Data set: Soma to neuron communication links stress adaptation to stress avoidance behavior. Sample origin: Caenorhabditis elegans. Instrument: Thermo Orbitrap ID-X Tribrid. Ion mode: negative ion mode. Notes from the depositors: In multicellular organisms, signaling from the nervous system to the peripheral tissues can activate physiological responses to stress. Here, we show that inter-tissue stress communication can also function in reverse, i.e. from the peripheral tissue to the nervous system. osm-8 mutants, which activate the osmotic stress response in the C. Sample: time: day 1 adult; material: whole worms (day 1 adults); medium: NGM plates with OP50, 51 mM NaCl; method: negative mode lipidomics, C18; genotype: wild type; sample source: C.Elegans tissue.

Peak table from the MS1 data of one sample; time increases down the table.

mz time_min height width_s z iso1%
636.0092 26.33 7.9e4 7 - -
444.9843 26.33 6.2e4 81 - -
401.0050 26.33 5.1e4 10 - -
526.9877 26.33 4.8e4 15 - -
695.0503 26.33 4.6e4 4 - -
294.9868 26.33 4.6e4 110 - -
297.0952 26.33 4.4e4 8 - -
255.0484 26.33 4.4e4 11 - -
373.0101 26.35 2.6e5 7 - -
797.0407 26.35 2.6e5 4 - -
480.9847 26.35 1.6e5 6 - -
839.0285 26.35 1.5e5 5 - -
399.9791 26.35 1.5e5 6 - -
398.9815 26.35 1.4e5 6 - -
391.1969 26.35 1.4e5 8 1 20
431.2284 26.35 1.3e5 9 - -
554.0065 26.35 1.3e5 7 - -
316.9787 26.35 1.3e5 8 - -
299.0060 26.35 1.2e5 8 - -
619.0193 26.35 1.1e5 6 - -
449.2388 26.35 1.0e5 7 - -
485.0029 26.35 1.0e5 5 - -
567.0062 26.35 9.4e4 5 - -
403.0207 26.35 9.3e4 8 - -
350.1605 26.35 9.0e4 12 1 36
395.1919 26.35 8.9e4 7 - -
465.2338 26.35 8.5e4 6 - -
379.1970 26.35 8.3e4 9 - -
321.0178 26.35 8.2e4 8 - -
562.9878 26.35 8.1e4 5 1 54
381.0089 26.35 7.9e4 6 - -
463.0119 26.35 7.8e4 6 - -
402.9999 26.35 7.8e4 8 - -
491.2495 26.35 7.1e4 8 - -
405.2125 26.35 7.1e4 8 - -
463.2182 26.35 6.9e4 8 - -
489.2702 26.35 6.9e4 9 - -
649.0091 26.35 6.6e4 5 - -
318.9742 26.35 6.5e4 6 - -
485.0238 26.35 6.5e4 8 - -
400.9766 26.35 6.4e4 6 - -
320.9968 26.35 6.3e4 5 - -
437.2388 26.35 6.2e4 9 - -
503.2859 26.35 5.9e4 7 - -
567.0269 26.35 5.8e4 8 - -
505.2653 26.35 5.8e4 8 - -
451.2183 26.35 5.8e4 8 - -
481.2287 26.35 5.6e4 10 - -
477.2703 26.35 5.5e4 9 - -
493.2288 26.35 5.4e4 8 - -
403.2333 26.35 5.4e4 9 - -
469.2289 26.35 5.3e4 9 - -
535.2758 26.35 5.3e4 10 - -
283.0284 26.35 5.2e4 7 - -
487.2545 26.35 5.1e4 9 - -
482.9794 26.35 5.1e4 8 - -
493.2652 26.35 5.0e4 9 - -
374.1898 26.35 5.0e4 9 - -
519.2808 26.35 4.9e4 9 - -
447.2596 26.35 4.9e4 6 - -
319.0022 26.35 4.8e4 9 - -
335.1711 26.35 4.8e4 9 - -
521.2604 26.35 4.8e4 6 - -
417.2489 26.35 4.7e4 10 - -
608.9921 26.35 4.7e4 9 - -
539.2705 26.35 4.6e4 7 - -
507.2809 26.35 4.6e4 8 - -
551.2711 26.35 4.5e4 5 - -
523.2759 26.35 4.5e4 7 - -
491.2860 26.35 4.4e4 9 - -
533.2965 26.35 4.4e4 8 - -
355.9948 26.35 4.4e4 5 - -
377.2177 26.35 4.4e4 9 - -
593.0202 26.38 3.4e5 6 1 17
675.0229 26.38 3.1e5 6 1 15
757.0259 26.38 2.8e5 6 - -
407.1919 26.38 1.6e5 8 1 23
511.0170 26.38 1.4e5 7 - -
799.0138 26.38 1.2e5 6 1 25
433.2439 26.38 8.3e4 8 - -
453.2338 26.38 7.6e4 9 - -
475.2545 26.38 6.6e4 9 - -
503.2494 26.38 5.8e4 8 - -
509.2604 26.38 5.7e4 8 - -
551.3073 26.38 5.5e4 10 - -
473.2390 26.38 5.5e4 11 - -
463.2546 26.38 5.4e4 8 - -
690.9953 26.38 4.7e4 6 - -
719.4656 26.38 4.5e4 17 1 49
501.2332 26.38 4.4e4 6 - -
427.0184 26.43 9.1e4 9 - -
509.0215 26.43 6.8e4 8 - -
364.9510 26.45 2.2e5 9 - -
446.9542 26.45 1.3e5 10 1 9
528.9573 26.45 8.2e4 8 - -
410.9871 26.45 5.7e4 7 - -
610.9603 26.45 5.7e4 6 - -
305.0594 26.45 5.4e4 8 - -
492.9903 26.45 4.8e4 8 - -
276.8744 26.47 7.1e4 4 - -
342.8762 26.47 5.9e4 6 - -
282.9482 26.48 3.4e5 8 - -
345.0153 26.48 8.8e4 10 - -
260.8732 26.49 9.4e4 6 - -
424.8792 26.49 4.6e4 5 - -
272.8832 26.50 6.6e4 4 - -
256.8656 26.50 6.4e4 9 - -
358.9458 26.51 4.9e4 8 - -
365.0314 26.54 5.5e4 7 - -
283.0285 26.57 1.0e5 29 - -
447.0344 26.57 5.4e4 11 - -
288.0305 26.57 5.1e4 17 - -
